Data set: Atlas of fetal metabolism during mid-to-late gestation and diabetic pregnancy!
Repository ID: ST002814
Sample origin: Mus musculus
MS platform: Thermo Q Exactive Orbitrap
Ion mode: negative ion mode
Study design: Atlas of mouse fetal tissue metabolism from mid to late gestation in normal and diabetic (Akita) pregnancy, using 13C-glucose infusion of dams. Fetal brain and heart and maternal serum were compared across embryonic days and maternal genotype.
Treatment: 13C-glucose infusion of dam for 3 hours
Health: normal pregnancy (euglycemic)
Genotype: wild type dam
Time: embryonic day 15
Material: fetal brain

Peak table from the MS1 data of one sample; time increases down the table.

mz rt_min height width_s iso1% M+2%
288.8860 21.05 1.6e4 160 - -
182.8955 21.17 9.4e4 14 - -
234.9441 21.17 3.3e4 160 - -
184.8915 21.17 3.0e4 14 - -
328.8870 21.17 1.6e4 149 - -
194.9513 21.28 1.3e5 163 - -
182.9307 21.28 5.9e4 28 - -
332.8955 21.28 5.1e4 173 18 -
158.9426 21.28 2.2e4 166 - -
184.9518 21.34 3.1e4 67 - -
198.9484 21.34 1.9e4 164 - -
182.8973 21.52 1.1e5 24 - -
184.8932 21.52 3.6e4 31 - -
251.9465 21.52 3.1e4 156 - -
184.9307 21.52 2.6e4 31 - -
370.8925 21.52 1.8e4 142 - -
394.8587 21.52 1.5e4 166 - -
288.0696 21.52 1.4e4 180 - -
178.9745 21.63 2.6e4 171 - -
276.9256 21.63 2.2e4 143 - -
296.8818 21.63 1.8e4 215 - -
75.0073 21.69 2.2e5 48 - -
182.9908 21.69 1.1e5 45 - -
184.9869 21.69 3.8e4 24 - -
252.9433 21.69 2.5e4 166 - -
78.9576 21.69 1.8e4 219 - -
152.9822 21.75 1.9e4 156 - -
182.9811 21.75 1.7e4 17 - -
314.8852 21.81 1.1e5 180 - -
315.8846 21.81 2.0e4 169 - -
254.9302 21.81 2.0e4 150 - -
154.9584 21.86 6.5e4 174 - -
182.9277 21.86 2.2e4 24 - -
316.8815 21.86 1.5e4 166 - -
182.9372 21.92 1.3e5 27 - -
182.9869 21.92 7.8e4 21 - -
184.9338 21.92 4.0e4 27 - -
94.9691 21.92 2.0e4 48 - -
372.9138 21.92 1.3e4 173 - -
176.9409 21.98 2.2e4 160 - -
